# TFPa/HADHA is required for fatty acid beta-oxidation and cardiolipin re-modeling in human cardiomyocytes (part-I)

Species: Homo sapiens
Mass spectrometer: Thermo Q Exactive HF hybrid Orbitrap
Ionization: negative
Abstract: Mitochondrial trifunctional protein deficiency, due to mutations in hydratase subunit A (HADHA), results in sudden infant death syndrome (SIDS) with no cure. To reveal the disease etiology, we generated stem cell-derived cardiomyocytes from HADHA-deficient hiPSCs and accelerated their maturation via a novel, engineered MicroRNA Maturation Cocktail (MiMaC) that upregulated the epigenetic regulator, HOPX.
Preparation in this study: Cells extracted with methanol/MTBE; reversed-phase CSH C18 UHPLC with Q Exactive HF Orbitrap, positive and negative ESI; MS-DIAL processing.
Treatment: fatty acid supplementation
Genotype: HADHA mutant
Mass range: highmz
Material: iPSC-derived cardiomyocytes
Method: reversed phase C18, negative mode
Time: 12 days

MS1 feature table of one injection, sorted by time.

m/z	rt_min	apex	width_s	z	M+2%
1249.5952	0.65	6.9e4	3	1	30
1370.5587	0.65	3.2e4	2	1	-
1445.5518	0.66	4.0e4	1	1	30
1363.5652	0.66	4.7e4	2	-	-
1263.5882	0.66	1.8e5	2	1	34
1383.5412	0.66	5.9e4	2	-	-
1294.5198	0.66	5.7e4	2	1	-
1715.7424	0.66	5.1e4	2	1	69
1241.6082	0.66	4.7e4	2	1	39
1385.5287	0.66	3.9e4	3	1	36
1721.7555	0.66	3.4e4	2	1	68
1266.5635	0.66	3.1e4	1	1	23
1467.5282	0.66	2.8e4	2	1	-
1408.5051	0.66	2.7e4	2	1	24
1699.7735	0.66	5.0e4	2	1	77
1319.5090	0.66	3.6e4	2	1	67
1737.7207	0.66	3.4e4	2	1	57
1489.5071	0.66	2.7e4	3	1	-
1677.7937	0.66	2.5e4	2	1	66
1361.5593	0.67	1.1e5	2	1	-
1301.5389	0.67	1.0e5	2	1	38
1367.5735	0.67	5.5e4	2	1	78
1391.5360	0.67	4.1e4	2	1	42
1345.5921	0.67	6.1e4	2	1	63
1384.5456	0.67	4.8e4	2	-	-
1693.7653	0.67	2.4e4	2	1	62
1407.5026	0.67	3.5e4	2	-	-
1296.5272	0.67	3.4e4	2	-	-
1443.5666	0.67	2.8e4	2	1	-
1399.5081	0.67	2.3e4	2	1	-
1377.5291	0.67	2.3e4	2	-	-
1438.8158	1.20	4.2e4	2	1	30
1416.8339	1.20	3.3e4	2	1	31
1334.5886	2.45	1.0e5	3	1	26
1333.5912	2.45	5.6e4	2	-	-
1331.6113	2.45	4.1e4	2	1	-
1278.0142	3.11	8.8e4	2	1	37
1360.0176	3.11	6.1e4	2	1	41
1284.0316	3.11	6.1e4	2	1	35
1202.0292	3.11	4.9e4	2	1	30
1584.2679	3.11	2.9e4	1	1	51
1366.0383	3.11	2.7e4	2	1	23
1262.0415	3.11	2.6e4	2	1	48
1379.9971	3.11	2.3e4	2	1	41
1465.9841	3.11	2.2e4	2	1	31
1231.6971	3.45	2.6e4	2	1	26
1223.7646	3.53	2.2e4	2	1	-
1637.0182	3.54	5.4e4	2	-	-
1657.9979	3.54	5.2e4	2	1	63
1537.9993	3.57	5.7e4	1	1	55
1559.9823	3.57	5.3e4	2	1	-
1660.0131	3.58	3.2e4	4	1	-
1633.9934	3.58	7.6e4	2	1	-
1692.0033	3.58	5.6e4	2	1	62
1667.9538	3.58	4.5e4	2	1	84
1639.0348	3.58	4.4e4	4	-	-
1694.9764	3.58	3.9e4	2	1	40
1631.9764	3.58	3.3e4	2	1	-
1775.0041	3.58	2.2e4	1	1	-
1713.9829	3.58	2.2e4	2	1	-
1476.9939	3.58	5.8e4	2	1	41
1636.0082	3.60	5.1e4	4	-	-
1251.7226	3.60	3.8e4	2	1	28
1430.9140	3.62	4.4e4	2	1	61
1637.0139	3.62	4.1e4	3	1	-
1591.0306	3.62	9.5e4	2	1	20
1614.0240	3.62	8.3e4	4	1	45
1667.9977	3.62	4.6e4	2	1	61
1619.9516	3.62	4.4e4	2	1	74
1583.9762	3.62	4.3e4	2	1	-
1408.9307	3.62	3.6e4	2	1	38
1726.0114	3.62	2.6e4	1	1	44
1662.0232	3.62	2.3e4	4	1	-
1640.0431	3.62	2.3e4	3	1	-
1382.9064	3.62	2.3e4	1	1	48
1643.9997	3.63	6.6e4	2	1	56
1646.9735	3.63	4.5e4	2	1	-
1665.9756	3.63	2.9e4	2	1	-
1607.9739	3.63	2.5e4	2	1	-
1626.0152	3.63	3.6e4	2	1	53
1308.6718	3.66	3.1e4	2	-	-
1961.1981	3.66	2.4e4	2	1	68
1205.6534	3.67	2.4e4	2	1	-
1271.6891	3.67	1.1e5	2	1	32
1252.6799	3.67	7.1e4	2	1	37
1211.6657	3.67	6.7e4	2	1	29
1265.6755	3.67	4.8e4	2	1	23
1247.6459	3.67	3.3e4	2	1	-
1293.6681	3.67	2.8e4	2	1	-
1331.7127	3.67	9.8e4	2	1	29
1235.6927	3.67	9.3e4	2	1	29
1307.6679	3.67	4.6e4	2	-	-
1317.6969	3.67	4.5e4	2	1	24
1287.6585	3.67	3.7e4	2	1	37
1353.6935	3.67	3.5e4	2	1	34
1309.6617	3.67	3.3e4	2	-	-
1310.6442	3.67	3.0e4	3	1	39
1347.6814	3.67	2.5e4	2	1	45
1207.7706	3.67	2.2e4	2	1	-
1588.0129	3.69	2.6e4	2	1	-
